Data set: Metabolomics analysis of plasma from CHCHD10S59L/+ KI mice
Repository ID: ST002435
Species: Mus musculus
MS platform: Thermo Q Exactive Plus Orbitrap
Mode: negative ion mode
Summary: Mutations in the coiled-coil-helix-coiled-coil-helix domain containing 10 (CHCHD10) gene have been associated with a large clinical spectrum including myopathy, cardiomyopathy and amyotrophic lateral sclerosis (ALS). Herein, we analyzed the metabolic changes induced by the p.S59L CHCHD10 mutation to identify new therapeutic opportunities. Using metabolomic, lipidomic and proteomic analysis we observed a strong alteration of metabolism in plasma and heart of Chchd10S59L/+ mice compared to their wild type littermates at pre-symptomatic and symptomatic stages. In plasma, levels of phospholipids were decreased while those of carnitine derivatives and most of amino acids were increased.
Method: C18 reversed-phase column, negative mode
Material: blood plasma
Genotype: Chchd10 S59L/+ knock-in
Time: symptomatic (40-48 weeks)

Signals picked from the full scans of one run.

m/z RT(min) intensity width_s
321.133 11.04 3.0e5 3
358.133 11.04 2.4e5 4
391.136 11.04 1.8e5 3
387.136 11.04 1.4e5 4
273.208 11.04 1.4e5 7
290.198 11.04 6.1e5 3
294.185 11.04 3.4e5 4
370.233 11.04 3.3e5 10
345.229 11.05 7.6e5 3
367.211 11.05 1.8e5 3
118.926 11.06 2.8e5 1
269.140 11.08 1.7e5 5
210.150 11.09 3.0e5 3
399.203 11.09 2.7e5 3
118.926 11.10 3.5e5 3
299.187 11.10 2.1e5 6
290.029 11.10 1.4e5 6
114.933 11.10 6.2e5 52
431.229 11.10 4.9e5 6
255.161 11.11 2.3e5 4
115.907 11.11 2.0e5 2
112.972 11.11 1.5e5 4
223.134 11.12 2.5e5 3
285.171 11.13 2.6e5 4
281.176 11.14 1.4e5 3
272.036 11.14 1.5e5 3
327.182 11.15 3.7e5 5
331.250 11.15 1.9e5 3
241.106 11.15 1.4e5 4
381.085 11.16 2.5e5 3
357.204 11.16 2.1e5 8
455.090 11.16 1.4e5 3
173.118 11.16 6.1e5 9
387.102 11.16 3.7e5 3
313.098 11.16 3.1e5 3
243.033 11.16 2.3e5 3
397.221 11.16 3.0e5 9
214.145 11.16 1.7e5 4
327.218 11.17 4.9e5 8
393.266 11.17 1.8e5 3
323.148 11.17 6.5e5 3
391.136 11.17 2.2e5 3
439.271 11.17 2.0e5 3
287.187 11.18 3.0e5 3
267.115 11.18 1.6e5 6
118.926 11.19 3.5e5 6
270.208 11.19 2.2e5 3
658.174 11.19 2.2e5 6
239.129 11.19 1.8e5 5
241.054 11.19 1.4e5 7
682.151 11.20 5.0e5 7
205.123 11.20 2.5e5 3
437.255 11.21 3.7e5 3
646.190 11.21 2.5e5 6
728.157 11.21 1.5e5 7
662.175 11.21 3.1e5 7
632.174 11.21 1.7e5 5
199.043 11.22 5.3e5 10
253.145 11.22 4.7e5 7
255.122 11.22 3.2e5 3
132.922 11.23 7.5e5 51
241.145 11.23 2.3e5 7
750.139 11.23 2.0e5 7
257.176 11.24 3.6e5 3
329.177 11.24 2.3e5 3
393.229 11.24 2.0e5 3
287.151 11.24 2.0e5 4
117.918 11.24 7.7e5 26
488.239 11.24 4.0e5 4
353.234 11.24 2.7e5 3
410.222 11.24 1.7e5 3
317.197 11.24 1.6e5 4
399.203 11.25 2.2e5 3
285.171 11.25 2.0e5 6
213.149 11.26 8.4e5 4
259.192 11.26 6.0e5 4
333.169 11.26 3.5e5 5
118.926 11.26 3.4e5 6
353.198 11.26 2.3e5 4
281.138 11.26 1.4e5 4
255.161 11.26 2.2e5 5
185.118 11.27 4.6e5 11
207.139 11.28 1.6e5 6
331.192 11.28 5.7e5 7
253.106 11.28 1.5e5 5
146.938 11.28 3.3e5 128
351.141 11.28 3.1e5 4
399.180 11.28 1.4e5 7
283.153 11.29 8.0e5 3
289.203 11.29 3.7e5 3
237.150 11.29 2.6e5 4
227.129 11.30 7.5e5 3
363.218 11.30 6.3e5 4
270.172 11.30 2.0e5 3
199.134 11.30 1.5e5 5
324.180 11.30 1.5e5 3
351.218 11.30 1.4e5 6
426.124 11.30 1.4e5 5
375.104 11.32 2.5e5 3
154.063 11.32 1.5e5 3
